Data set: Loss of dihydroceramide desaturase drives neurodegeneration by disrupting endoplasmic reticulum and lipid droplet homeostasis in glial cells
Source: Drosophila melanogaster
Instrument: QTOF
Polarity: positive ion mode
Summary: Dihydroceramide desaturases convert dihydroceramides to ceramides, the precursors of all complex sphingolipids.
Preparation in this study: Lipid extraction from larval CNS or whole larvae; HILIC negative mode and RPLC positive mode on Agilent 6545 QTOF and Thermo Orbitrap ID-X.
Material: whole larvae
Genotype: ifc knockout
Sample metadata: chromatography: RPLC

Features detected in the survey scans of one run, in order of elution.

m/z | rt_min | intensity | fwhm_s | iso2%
313.274 | 19.50 | 1.5e3 | 6 | -
684.202 | 19.52 | 8.0e3 | 6 | 60
339.289 | 19.52 | 1.6e3 | 7 | -
659.501 | 19.58 | 4.5e3 | 6 | -
638.573 | 19.58 | 4.2e3 | 7 | 19
643.527 | 19.58 | 8.9e3 | 6 | 15
679.432 | 19.60 | 1.9e3 | 7 | -
441.298 | 19.70 | 2.4e3 | 286 | -
785.625 | 19.79 | 1.4e3 | 7 | -
740.640 | 19.93 | 1.4e3 | 9 | -
288.922 | 19.94 | 1.6e3 | 3 | -
84.081 | 19.99 | 1.4e3 | 4 | -
149.023 | 20.01 | 1.4e3 | 49 | -
628.551 | 20.06 | 1.8e3 | 23 | -
216.923 | 20.06 | 1.6e3 | 195 | -
616.583 | 20.07 | 1.9e3 | 9 | -
593.598 | 20.07 | 6.9e3 | 8 | -
771.611 | 20.07 | 1.8e3 | 9 | -
680.702 | 20.09 | 4.5e3 | 7 | -
694.718 | 20.10 | 9.3e3 | 7 | 15
615.580 | 20.10 | 2.9e3 | 7 | -
724.645 | 20.12 | 1.6e3 | 6 | -
659.521 | 20.12 | 8.2e3 | 5 | 13
675.496 | 20.13 | 5.1e3 | 6 | -
738.660 | 20.13 | 2.0e3 | 6 | -
685.538 | 20.16 | 1.6e3 | 10 | -
797.626 | 20.16 | 1.5e3 | 11 | -
680.583 | 20.16 | 1.9e3 | 8 | -
100.076 | 20.20 | 2.0e3 | 6 | -
226.952 | 20.22 | 2.7e3 | 281 | -
619.527 | 20.26 | 6.6e3 | 7 | 14
614.572 | 20.26 | 1.7e3 | 7 | -
635.500 | 20.27 | 3.1e3 | 7 | -
123.088 | 20.32 | 2.3e3 | 10 | -
122.054 | 20.32 | 1.7e3 | 66 | -
758.221 | 20.34 | 6.5e3 | 6 | -
645.542 | 20.34 | 1.5e3 | 7 | -
759.222 | 20.36 | 5.2e3 | 6 | 35
624.630 | 20.41 | 5.5e3 | 9 | -
698.254 | 20.41 | 1.7e3 | 5 | 48
945.809 | 20.51 | 1.8e3 | 6 | -
677.512 | 20.55 | 2.2e3 | 6 | -
656.582 | 20.55 | 4.2e3 | 7 | -
661.537 | 20.55 | 3.8e3 | 7 | -
740.675 | 20.56 | 1.7e3 | 6 | -
90.977 | 20.63 | 3.0e3 | 163 | -
760.863 | 20.69 | 1.6e3 | 6 | -
687.553 | 20.77 | 4.8e3 | 9 | 17
683.602 | 20.77 | 2.5e3 | 17 | -
703.527 | 20.79 | 2.6e3 | 17 | -
766.691 | 20.79 | 1.6e3 | 11 | -
682.598 | 20.80 | 5.0e3 | 9 | -
765.523 | 20.82 | 2.2e3 | 5 | -
749.547 | 20.83 | 4.6e3 | 6 | -
744.592 | 20.83 | 4.4e3 | 6 | 27
123.087 | 20.84 | 1.7e3 | 6 | -
727.566 | 20.84 | 1.7e3 | 7 | -
792.707 | 20.86 | 2.1e3 | 12 | -
708.613 | 20.88 | 6.7e3 | 17 | 15
713.569 | 20.88 | 6.5e3 | 13 | 18
729.543 | 20.88 | 4.0e3 | 7 | 21
778.692 | 20.89 | 1.5e3 | 18 | -
551.389 | 20.93 | 7.8e3 | 12 | -
129.102 | 20.95 | 1.6e3 | 70 | -
552.392 | 20.95 | 3.5e3 | 12 | -
734.630 | 20.99 | 3.6e3 | 17 | 27
739.584 | 20.99 | 3.6e3 | 17 | -
755.559 | 21.00 | 2.1e3 | 17 | -
663.532 | 21.01 | 2.2e3 | 7 | -
647.559 | 21.02 | 6.7e3 | 6 | -
740.588 | 21.02 | 1.8e3 | 19 | -
607.566 | 21.02 | 1.5e3 | 6 | -
642.603 | 21.03 | 1.9e3 | 7 | -
772.272 | 21.04 | 2.2e3 | 6 | -
773.274 | 21.04 | 2.0e3 | 5 | 37
832.239 | 21.05 | 3.0e3 | 6 | 73
814.670 | 21.09 | 1.7e3 | 6 | -
819.627 | 21.09 | 1.5e3 | 4 | -
701.569 | 21.13 | 1.5e3 | 13 | -
696.614 | 21.13 | 1.4e3 | 12 | -
788.894 | 21.18 | 5.2e3 | 6 | 21
722.628 | 21.19 | 1.5e3 | 16 | -
737.566 | 21.21 | 1.7e3 | 6 | -
755.694 | 21.23 | 1.9e3 | 6 | -
93.037 | 21.24 | 1.7e3 | 118 | -
705.542 | 21.24 | 6.3e3 | 5 | 20
768.707 | 21.24 | 5.0e3 | 5 | 16
754.691 | 21.25 | 3.3e3 | 6 | -
721.577 | 21.26 | 2.7e3 | 6 | -
699.596 | 21.26 | 2.6e3 | 6 | -
800.716 | 21.27 | 3.1e3 | 7 | 27
786.699 | 21.28 | 1.7e3 | 6 | -
731.558 | 21.31 | 8.6e3 | 7 | 23
794.723 | 21.31 | 7.0e3 | 7 | -
780.707 | 21.31 | 4.4e3 | 7 | -
766.691 | 21.31 | 1.6e3 | 13 | -
751.655 | 21.33 | 1.8e3 | 13 | -
795.726 | 21.34 | 3.4e3 | 7 | -
759.577 | 21.39 | 1.8e3 | 16 | -
757.574 | 21.50 | 7.1e3 | 14 | -
